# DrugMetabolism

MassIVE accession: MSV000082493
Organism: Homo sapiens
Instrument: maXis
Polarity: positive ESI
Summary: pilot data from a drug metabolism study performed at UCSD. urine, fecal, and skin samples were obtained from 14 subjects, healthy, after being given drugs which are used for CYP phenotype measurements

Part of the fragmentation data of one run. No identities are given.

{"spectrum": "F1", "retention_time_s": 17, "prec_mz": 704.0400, "mz_values": [422.866, 587.852, 643.927, 644.011, 645.017, 645.979, 646.025, 650.015], "intensity_values": [2.3, 2.1, 2.0, 100.0, 21.8, 2.0, 2.1, 2.1]}

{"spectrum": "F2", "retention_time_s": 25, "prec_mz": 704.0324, "mz_values": [480.798, 484.118, 553.770, 644.012, 645.013, 646.017], "intensity_values": [2.3, 2.0, 2.6, 100.0, 12.7, 2.4]}

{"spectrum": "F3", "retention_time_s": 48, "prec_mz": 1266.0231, "mz_values": [643.952, 644.007, 644.764, 645.008, 804.581, 1024.171], "intensity_values": [10.9, 100.0, 3.3, 22.3, 3.7, 5.8]}

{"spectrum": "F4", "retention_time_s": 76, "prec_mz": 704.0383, "mz_values": [644.011, 645.011, 646.014], "intensity_values": [100.0, 14.1, 3.7]}

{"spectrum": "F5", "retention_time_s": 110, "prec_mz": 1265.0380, "mz_values": [644.007, 645.013, 646.009, 647.005, 649.500, 828.766, 836.607, 877.653, 986.983, 1040.404], "intensity_values": [100.0, 20.6, 5.1, 13.7, 7.5, 7.8, 5.9, 5.6, 5.1, 6.4]}

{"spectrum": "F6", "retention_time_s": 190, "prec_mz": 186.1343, "mz_values": [121.064, 127.095, 144.992, 145.100, 161.959, 163.000, 163.115, 164.062, 181.009, 181.123], "intensity_values": [6.0, 15.1, 7.7, 13.4, 7.7, 8.9, 100.0, 6.2, 7.4, 7.7]}

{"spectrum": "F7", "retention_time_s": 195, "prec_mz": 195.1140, "mz_values": [135.044, 152.974, 195.111], "intensity_values": [20.8, 11.8, 100.0]}

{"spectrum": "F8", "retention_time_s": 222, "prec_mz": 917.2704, "mz_values": [169.083, 240.124, 296.255, 297.259, 323.194, 554.106, 663.526, 769.119, 806.654, 903.460], "intensity_values": [9.4, 8.2, 100.0, 13.8, 9.4, 9.0, 11.4, 9.2, 9.7, 19.8]}

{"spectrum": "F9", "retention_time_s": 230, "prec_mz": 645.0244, "mz_values": [158.980, 180.983, 234.971, 239.228, 341.055, 451.102, 454.838, 460.998, 525.930, 624.657], "intensity_values": [64.2, 58.5, 100.0, 64.2, 50.9, 81.1, 56.6, 54.7, 62.3, 52.8]}

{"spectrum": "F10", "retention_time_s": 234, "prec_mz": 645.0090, "mz_values": [102.069, 202.842, 204.018, 260.980, 306.773, 369.187, 413.810, 486.764, 523.079, 645.018], "intensity_values": [46.8, 39.3, 36.1, 39.3, 36.1, 39.3, 37.2, 36.1, 40.4, 100.0]}

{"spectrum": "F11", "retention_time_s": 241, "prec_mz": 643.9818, "mz_values": [299.878, 326.917, 408.799, 416.055, 518.871, 526.861, 541.838, 542.851, 561.036, 602.613], "intensity_values": [55.8, 100.0, 79.1, 100.0, 72.1, 67.5, 72.1, 55.8, 69.8, 60.5]}

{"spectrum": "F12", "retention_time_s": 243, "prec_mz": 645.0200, "mz_values": [125.982, 143.046, 157.051, 210.850, 349.948, 432.792, 432.855, 452.749, 462.855, 642.329], "intensity_values": [58.1, 86.0, 81.4, 100.0, 74.4, 62.8, 88.4, 86.0, 60.4, 79.1]}

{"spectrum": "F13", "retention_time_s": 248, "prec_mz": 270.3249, "mz_values": [119.001, 158.192, 186.224, 245.037, 251.198, 254.240], "intensity_values": [100.0, 54.2, 42.4, 44.1, 52.6, 62.7]}

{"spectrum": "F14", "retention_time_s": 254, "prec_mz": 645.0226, "mz_values": [135.001, 212.165, 264.928, 378.840, 471.064, 514.043, 531.895, 563.953, 640.846, 642.319], "intensity_values": [63.5, 54.0, 54.0, 57.1, 74.6, 58.7, 68.3, 54.0, 65.1, 100.0]}

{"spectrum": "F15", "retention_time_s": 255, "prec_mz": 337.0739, "mz_values": [84.043, 212.869, 242.934, 255.827, 277.956, 316.107, 335.231], "intensity_values": [87.5, 90.6, 71.9, 93.7, 93.7, 75.0, 100.0]}

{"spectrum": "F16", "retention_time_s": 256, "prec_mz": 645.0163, "mz_values": [275.882, 323.156, 344.956, 369.875, 397.153, 469.062, 496.167, 594.762, 638.779, 645.013], "intensity_values": [61.8, 58.2, 72.7, 56.4, 49.1, 47.3, 61.8, 56.4, 72.7, 100.0]}

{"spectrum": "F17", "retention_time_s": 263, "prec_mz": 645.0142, "mz_values": [388.764, 467.059, 472.868, 475.331, 500.832, 542.644, 558.350, 611.328, 630.265, 645.017], "intensity_values": [51.0, 73.4, 51.0, 59.2, 51.0, 46.9, 85.7, 51.0, 71.4, 100.0]}

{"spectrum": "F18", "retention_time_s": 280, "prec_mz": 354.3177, "mz_values": [77.007, 158.962, 232.821, 290.156, 307.193, 313.263, 331.299, 332.309, 332.989, 334.312], "intensity_values": [24.0, 12.0, 11.7, 11.7, 11.7, 12.3, 100.0, 31.9, 14.2, 11.0]}

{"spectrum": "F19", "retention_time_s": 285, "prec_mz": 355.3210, "mz_values": [83.087, 163.116, 295.282, 313.289, 314.298, 331.225, 331.301, 332.267, 349.318, 353.285], "intensity_values": [21.1, 11.3, 11.0, 11.9, 11.6, 11.0, 100.0, 11.0, 12.8, 16.3]}

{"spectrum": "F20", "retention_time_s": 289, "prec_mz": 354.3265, "mz_values": [77.007, 89.040, 99.062, 107.055, 169.140, 296.291, 296.942, 313.290, 331.303, 332.303], "intensity_values": [8.3, 18.5, 8.7, 10.7, 12.1, 8.5, 9.3, 20.3, 100.0, 30.8]}

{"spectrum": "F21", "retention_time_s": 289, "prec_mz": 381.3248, "mz_values": [80.948, 98.986, 105.859, 135.006, 309.078, 310.304, 363.314, 376.157, 379.313, 381.328], "intensity_values": [10.9, 7.6, 6.3, 7.1, 6.3, 7.1, 5.0, 5.3, 5.7, 100.0]}

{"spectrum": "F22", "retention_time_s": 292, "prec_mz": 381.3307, "mz_values": [192.916, 196.123, 245.065, 330.802, 336.819, 343.826, 358.999, 363.319, 379.230, 381.328], "intensity_values": [8.1, 6.7, 10.1, 9.5, 7.0, 7.3, 5.9, 5.6, 8.1, 100.0]}

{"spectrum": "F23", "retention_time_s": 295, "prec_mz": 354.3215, "mz_values": [117.073, 129.073, 143.091, 267.247, 268.257, 313.291, 331.302, 332.301, 349.316, 354.317], "intensity_values": [20.8, 11.0, 10.7, 11.2, 11.8, 42.7, 100.0, 58.1, 15.9, 49.6]}

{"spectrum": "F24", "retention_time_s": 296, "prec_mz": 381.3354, "mz_values": [80.950, 102.077, 135.001, 164.929, 192.858, 264.114, 268.981, 295.853, 324.319, 343.213], "intensity_values": [100.0, 65.6, 57.8, 59.4, 56.2, 67.2, 75.0, 43.8, 54.7, 53.1]}

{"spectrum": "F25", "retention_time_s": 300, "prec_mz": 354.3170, "mz_values": [77.004, 113.078, 147.079, 175.117, 209.229, 295.287, 296.293, 313.293, 331.304, 332.308], "intensity_values": [32.9, 7.8, 16.4, 9.8, 7.8, 26.7, 7.8, 27.2, 100.0, 28.1]}

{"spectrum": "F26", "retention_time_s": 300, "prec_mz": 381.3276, "mz_values": [82.946, 184.064, 212.144, 241.085, 259.166, 306.980, 320.986, 347.285, 363.287, 381.328], "intensity_values": [4.5, 7.8, 7.2, 7.4, 7.4, 6.0, 6.8, 9.9, 3.7, 100.0]}

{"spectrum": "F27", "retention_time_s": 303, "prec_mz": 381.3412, "mz_values": [82.948, 152.956, 167.120, 211.943, 250.182, 264.268, 284.867, 353.871, 355.284, 363.318], "intensity_values": [69.5, 62.7, 49.2, 50.9, 35.6, 42.4, 72.9, 59.4, 56.0, 100.0]}

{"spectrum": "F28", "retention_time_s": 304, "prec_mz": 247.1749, "mz_values": [80.949, 124.087, 125.083, 202.044, 203.135, 206.118, 206.163, 212.148, 221.148, 236.883], "intensity_values": [11.3, 100.0, 8.6, 6.0, 18.8, 8.4, 5.5, 17.0, 22.8, 8.1]}

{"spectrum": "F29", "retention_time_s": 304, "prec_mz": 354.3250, "mz_values": [83.054, 111.062, 111.093, 117.056, 117.077, 131.091, 295.273, 313.291, 331.304, 332.303], "intensity_values": [10.6, 13.5, 9.6, 8.3, 16.0, 30.6, 16.0, 35.4, 100.0, 26.9]}

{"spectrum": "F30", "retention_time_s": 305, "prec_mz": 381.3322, "mz_values": [148.979, 194.173, 235.134, 265.178, 294.944, 335.096, 347.281, 352.791, 355.072, 381.327], "intensity_values": [9.2, 10.1, 7.4, 8.6, 9.5, 13.4, 8.6, 8.3, 11.9, 100.0]}

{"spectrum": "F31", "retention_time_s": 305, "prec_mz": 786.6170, "mz_values": [184.071, 200.842, 216.095, 338.290, 403.218, 463.089, 719.931, 764.299, 783.539, 786.609], "intensity_values": [100.0, 10.4, 7.4, 8.9, 8.6, 11.6, 8.3, 10.1, 8.0, 68.0]}

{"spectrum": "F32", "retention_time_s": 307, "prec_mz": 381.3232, "mz_values": [117.959, 154.991, 158.926, 249.178, 266.889, 278.806, 320.253, 358.972], "intensity_values": [58.7, 69.5, 39.1, 52.2, 100.0, 56.5, 73.9, 52.2]}

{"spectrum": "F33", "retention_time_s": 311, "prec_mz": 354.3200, "mz_values": [77.005, 117.072, 121.065, 135.084, 313.292, 314.297, 331.302, 332.307, 338.338, 354.322], "intensity_values": [19.1, 15.1, 12.2, 12.7, 53.5, 20.8, 100.0, 15.4, 15.2, 42.7]}

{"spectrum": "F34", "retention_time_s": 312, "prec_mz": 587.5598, "mz_values": [107.967, 211.898, 247.165, 307.977, 351.300, 405.790, 453.890, 496.237, 585.281, 585.327], "intensity_values": [65.9, 58.5, 73.2, 82.9, 61.0, 100.0, 78.0, 80.5, 97.6, 80.5]}

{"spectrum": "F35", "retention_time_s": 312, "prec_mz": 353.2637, "mz_values": [75.026, 77.007, 111.061, 113.079, 131.088, 147.081, 331.301, 332.308, 349.310, 353.267], "intensity_values": [11.9, 21.4, 13.7, 22.4, 13.3, 13.1, 100.0, 12.1, 12.1, 95.2]}

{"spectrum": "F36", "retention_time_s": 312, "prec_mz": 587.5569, "mz_values": [247.998, 353.267, 451.298, 528.229, 533.532, 537.524, 562.859, 567.290, 584.261, 586.026], "intensity_values": [69.7, 79.0, 81.4, 86.0, 100.0, 86.0, 69.7, 79.0, 86.0, 69.7]}

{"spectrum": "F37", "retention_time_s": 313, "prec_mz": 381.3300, "mz_values": [80.947, 107.968, 112.037, 131.091, 145.049, 279.078, 362.294, 363.319, 366.301, 381.328], "intensity_values": [5.7, 8.3, 6.7, 7.9, 11.9, 9.3, 6.7, 15.5, 6.4, 100.0]}

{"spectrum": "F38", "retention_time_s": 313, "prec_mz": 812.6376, "mz_values": [140.066, 184.074, 300.808, 407.746, 451.190, 479.240, 480.814, 781.351, 809.628, 812.626], "intensity_values": [7.9, 100.0, 9.5, 9.5, 6.6, 8.4, 8.1, 7.9, 11.8, 26.5]}

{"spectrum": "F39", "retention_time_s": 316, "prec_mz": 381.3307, "mz_values": [80.946, 196.864, 286.090, 330.141, 359.337, 364.309, 366.295, 377.766, 378.145, 381.329], "intensity_values": [11.5, 7.8, 7.3, 7.3, 12.3, 6.3, 9.7, 11.0, 7.3, 100.0]}

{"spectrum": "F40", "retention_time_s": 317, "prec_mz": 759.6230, "mz_values": [184.072, 184.102, 185.081, 342.815, 399.184, 456.716, 473.298, 505.017, 520.666, 659.631], "intensity_values": [100.0, 7.3, 7.9, 6.2, 6.9, 6.5, 6.9, 6.2, 8.5, 6.7]}

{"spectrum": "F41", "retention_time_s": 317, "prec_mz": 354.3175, "mz_values": [99.062, 131.090, 145.104, 147.083, 295.284, 296.281, 313.290, 331.302, 332.301, 354.318], "intensity_values": [19.4, 23.2, 16.7, 15.8, 17.9, 14.7, 90.6, 100.0, 66.6, 96.2]}

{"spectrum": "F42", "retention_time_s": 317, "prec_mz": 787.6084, "mz_values": [184.074, 285.807, 381.771, 431.674, 555.851, 582.990, 655.411, 700.737, 785.665, 787.608], "intensity_values": [100.0, 3.6, 4.3, 3.6, 3.6, 3.7, 3.5, 3.6, 13.7, 5.5]}

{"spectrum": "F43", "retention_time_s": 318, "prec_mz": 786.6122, "mz_values": [124.999, 184.073, 185.076, 354.253, 477.223, 538.104, 588.563, 732.421, 782.606, 786.607], "intensity_values": [7.8, 100.0, 8.4, 7.0, 7.4, 6.8, 8.2, 7.8, 10.2, 50.4]}

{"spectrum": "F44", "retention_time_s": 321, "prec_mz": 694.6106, "mz_values": [287.014, 288.089, 399.197, 409.220, 497.686, 528.781, 583.583, 617.977, 680.636, 694.618], "intensity_values": [13.3, 13.3, 16.6, 18.5, 13.3, 13.3, 16.6, 16.6, 24.2, 100.0]}

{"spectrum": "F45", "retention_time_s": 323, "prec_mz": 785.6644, "mz_values": [132.103, 184.073, 185.076, 461.341, 535.475, 598.548, 600.511, 686.552, 768.638, 782.583], "intensity_values": [4.4, 100.0, 7.1, 5.7, 4.2, 4.9, 4.0, 4.0, 5.0, 10.5]}

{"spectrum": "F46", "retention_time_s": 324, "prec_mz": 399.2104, "mz_values": [117.960, 135.984, 165.927, 332.303, 340.364, 369.843, 384.340, 388.167, 397.319, 399.215], "intensity_values": [7.7, 8.2, 8.2, 7.7, 8.2, 7.7, 12.5, 7.2, 9.6, 100.0]}

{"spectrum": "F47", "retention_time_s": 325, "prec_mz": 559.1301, "mz_values": [120.003, 127.040, 208.034, 225.038, 299.081, 373.099, 411.312, 534.188, 544.300, 559.133], "intensity_values": [6.4, 5.8, 5.3, 8.1, 8.6, 20.6, 5.8, 8.1, 6.9, 100.0]}

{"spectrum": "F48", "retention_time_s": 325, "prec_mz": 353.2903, "mz_values": [111.062, 113.130, 131.087, 147.083, 150.102, 174.987, 295.279, 304.056, 313.293, 331.303], "intensity_values": [12.1, 12.4, 29.9, 12.4, 12.8, 15.4, 14.4, 12.1, 81.2, 100.0]}

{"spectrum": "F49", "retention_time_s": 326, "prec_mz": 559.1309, "mz_values": [80.947, 192.997, 225.064, 301.220, 357.082, 372.104, 373.099, 374.073, 557.227, 559.132], "intensity_values": [1.5, 1.7, 2.1, 2.8, 1.9, 1.9, 1.6, 1.6, 3.0, 100.0]}

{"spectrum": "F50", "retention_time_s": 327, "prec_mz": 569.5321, "mz_values": [310.315, 313.061, 314.772, 325.170, 328.331, 415.681, 566.350, 566.576, 567.579, 569.535], "intensity_values": [10.5, 7.0, 8.1, 7.2, 9.4, 6.6, 7.0, 22.0, 6.8, 100.0]}

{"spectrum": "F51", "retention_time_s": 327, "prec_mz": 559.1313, "mz_values": [223.067, 253.139, 357.068, 358.066, 374.099, 425.899, 471.265, 519.267, 526.223, 559.134], "intensity_values": [3.8, 2.2, 9.8, 5.1, 2.7, 2.2, 2.4, 2.9, 2.2, 100.0]}

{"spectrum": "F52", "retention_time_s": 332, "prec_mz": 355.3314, "mz_values": [77.005, 89.041, 90.976, 117.072, 131.087, 313.291, 314.296, 331.303, 332.306, 349.312], "intensity_values": [38.6, 12.0, 12.5, 35.6, 15.0, 45.2, 13.5, 100.0, 27.5, 18.7]}

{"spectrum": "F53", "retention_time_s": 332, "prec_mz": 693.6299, "mz_values": [223.880, 291.900, 345.083, 393.074, 396.009, 524.410, 525.395, 675.600, 676.610, 691.482], "intensity_values": [59.2, 61.2, 65.3, 97.9, 69.4, 61.2, 77.5, 73.5, 100.0, 63.3]}

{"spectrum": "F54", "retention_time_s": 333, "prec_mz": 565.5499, "mz_values": [217.990, 281.281, 282.276, 283.281, 299.302, 309.331, 310.310, 311.314, 327.340, 328.343], "intensity_values": [13.4, 10.5, 41.2, 28.5, 14.6, 10.7, 100.0, 28.5, 44.1, 12.0]}

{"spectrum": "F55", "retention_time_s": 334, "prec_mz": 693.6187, "mz_values": [216.926, 332.742, 381.284, 439.322, 448.944, 497.385, 519.295, 675.597, 676.602, 693.612], "intensity_values": [7.1, 7.1, 11.3, 6.7, 9.4, 6.7, 7.1, 12.8, 11.1, 100.0]}

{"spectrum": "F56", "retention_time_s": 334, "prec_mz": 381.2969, "mz_values": [184.076, 193.065, 236.232, 259.063, 263.922, 321.316, 338.336, 340.860, 379.106, 381.297], "intensity_values": [9.1, 5.6, 3.6, 2.9, 4.0, 3.7, 8.6, 4.2, 6.1, 100.0]}

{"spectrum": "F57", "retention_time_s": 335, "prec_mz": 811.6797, "mz_values": [124.998, 146.987, 163.999, 184.073, 185.076, 262.248, 413.733, 807.622, 808.592, 811.669], "intensity_values": [4.1, 4.7, 4.6, 100.0, 9.1, 4.2, 4.6, 7.4, 7.6, 21.4]}

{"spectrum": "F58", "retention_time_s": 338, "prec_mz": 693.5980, "mz_values": [214.237, 282.867, 300.799, 362.790, 365.279, 439.314, 593.518, 627.526, 675.607, 677.585], "intensity_values": [32.8, 27.4, 30.1, 31.9, 26.6, 27.4, 36.3, 32.8, 100.0, 34.5]}

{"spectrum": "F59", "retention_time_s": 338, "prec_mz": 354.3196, "mz_values": [77.006, 97.052, 101.042, 211.187, 313.289, 329.284, 331.304, 332.306, 350.314, 354.315], "intensity_values": [36.2, 10.4, 15.4, 11.7, 52.4, 12.8, 100.0, 56.4, 12.0, 78.5]}

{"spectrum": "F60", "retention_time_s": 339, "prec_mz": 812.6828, "mz_values": [169.051, 184.073, 185.075, 186.073, 312.781, 331.792, 389.199, 641.005, 698.542, 808.493], "intensity_values": [2.5, 100.0, 10.5, 2.5, 2.5, 2.8, 2.9, 2.5, 2.4, 3.0]}
